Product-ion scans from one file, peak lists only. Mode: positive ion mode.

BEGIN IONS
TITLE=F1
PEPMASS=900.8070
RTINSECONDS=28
415.2556 832
441.2726 696
459.2823 999
484.5670 692
485.2985 855
503.3083 830
529.3268 853
545.3117 709
END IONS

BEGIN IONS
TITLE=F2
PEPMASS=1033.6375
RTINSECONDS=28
415.2566 891
503.3057 730
634.4073 706
679.4169 759
767.4784 852
811.5037 837
872.5529 801
960.5895 712
980.5917 915
986.6066 905
1031.1993 999
END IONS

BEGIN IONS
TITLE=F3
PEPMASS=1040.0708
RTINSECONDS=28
415.2498 776
427.0716 528
503.3058 573
614.7372 685
810.5143 999
916.5861 645
987.6030 732
END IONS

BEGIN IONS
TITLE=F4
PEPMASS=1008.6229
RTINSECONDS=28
414.2688 738
415.2556 844
433.8053 590
441.2691 771
458.4866 658
459.2778 575
502.3262 999
550.7617 708
591.3675 645
636.3929 856
730.4598 747
820.0485 645
900.5612 674
916.5690 905
942.5760 744
963.0969 707
END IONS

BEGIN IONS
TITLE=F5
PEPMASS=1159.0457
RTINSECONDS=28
414.2736 547
441.2701 999
443.2824 588
485.2982 936
502.3221 554
635.3885 589
728.7516 574
942.5923 690
1004.6277 887
1101.0706 609
END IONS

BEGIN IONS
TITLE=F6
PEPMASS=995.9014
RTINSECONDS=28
414.2702 311
415.2560 971
441.2718 999
459.2794 399
485.2984 354
503.3068 305
514.2201 290
528.4428 235
529.3243 367
540.2652 278
547.3391 320
573.3531 526
590.3749 294
634.4000 404
635.3943 389
661.4054 300
679.4188 317
723.4416 364
771.0945 277
784.4997 411
838.5135 287
854.5274 318
855.5243 426
898.5901 360
942.5965 337
958.5788 374
986.6136 432
987.5867 512
END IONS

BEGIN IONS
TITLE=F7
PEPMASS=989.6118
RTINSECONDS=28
414.2711 463
415.2563 948
441.2732 876
459.2831 510
485.2993 540
503.3089 408
529.3257 496
546.3503 362
547.3419 387
590.3771 371
608.3912 393
617.3757 418
635.3911 485
678.4277 417
679.4148 429
722.4529 416
784.4869 429
810.5107 999
854.5419 367
855.5259 358
916.5688 466
942.5825 420
943.5785 448
958.5906 419
960.6031 467
986.6063 398
987.6099 456
END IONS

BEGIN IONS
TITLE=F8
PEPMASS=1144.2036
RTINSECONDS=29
403.3902 411
414.2671 437
415.2574 521
441.2651 449
458.2966 540
459.2857 497
485.2962 856
488.3773 395
500.3063 544
502.3246 520
520.3333 452
573.3551 510
617.3810 483
626.8901 488
661.4029 568
810.5085 900
817.5120 506
898.5558 600
986.6199 508
1074.6674 651
1075.6459 593
1118.6884 999
1119.6873 589
END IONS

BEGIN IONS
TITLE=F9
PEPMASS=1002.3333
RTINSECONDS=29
415.2551 591
416.2665 432
432.2816 421
441.2701 999
459.2805 838
485.2964 598
502.3214 430
529.3294 442
533.6542 443
547.3354 587
590.3782 566
617.3830 525
679.4200 573
722.4464 629
766.4883 557
784.5015 656
899.5594 677
916.5621 486
926.0780 483
988.5956 464
END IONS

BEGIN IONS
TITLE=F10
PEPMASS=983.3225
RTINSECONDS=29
414.2694 999
415.2568 547
441.2708 988
443.2857 352
459.2842 495
485.2978 439
503.3078 476
529.3256 487
573.3506 533
591.3649 487
678.4243 389
723.4491 390
766.4888 434
784.4943 519
811.4950 564
854.5294 479
872.5475 363
899.5525 574
942.5710 564
948.9133 515
960.6120 519
END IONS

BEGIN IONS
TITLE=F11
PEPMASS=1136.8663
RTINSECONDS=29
441.2728 999
485.3004 613
529.3233 533
573.3492 588
591.3732 674
619.3875 597
761.0767 527
766.4805 745
784.4927 643
841.4161 530
854.5385 673
872.5452 693
1031.6370 651
1035.8921 608
1074.6648 640
1118.6914 912
END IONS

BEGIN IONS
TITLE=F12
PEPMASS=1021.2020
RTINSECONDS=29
441.2703 720
546.3467 999
547.3323 589
573.3491 701
673.5184 619
776.6459 577
854.5339 630
893.2389 816
986.6195 986
END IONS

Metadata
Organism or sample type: Homo sapiens
Acquired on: Thermo Q Exactive Orbitrap
Sample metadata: material: prostate cancer cells; strain: 22Rv1; genotype: THEM6 knockout 1 (CRISPR); extract: butanol-methanol 1:1; chromatography: Reversed phase; Acquity CSH C18 (100 x 2.1mm, 1.7um); condition: 22rv1_T6_KO1
Title: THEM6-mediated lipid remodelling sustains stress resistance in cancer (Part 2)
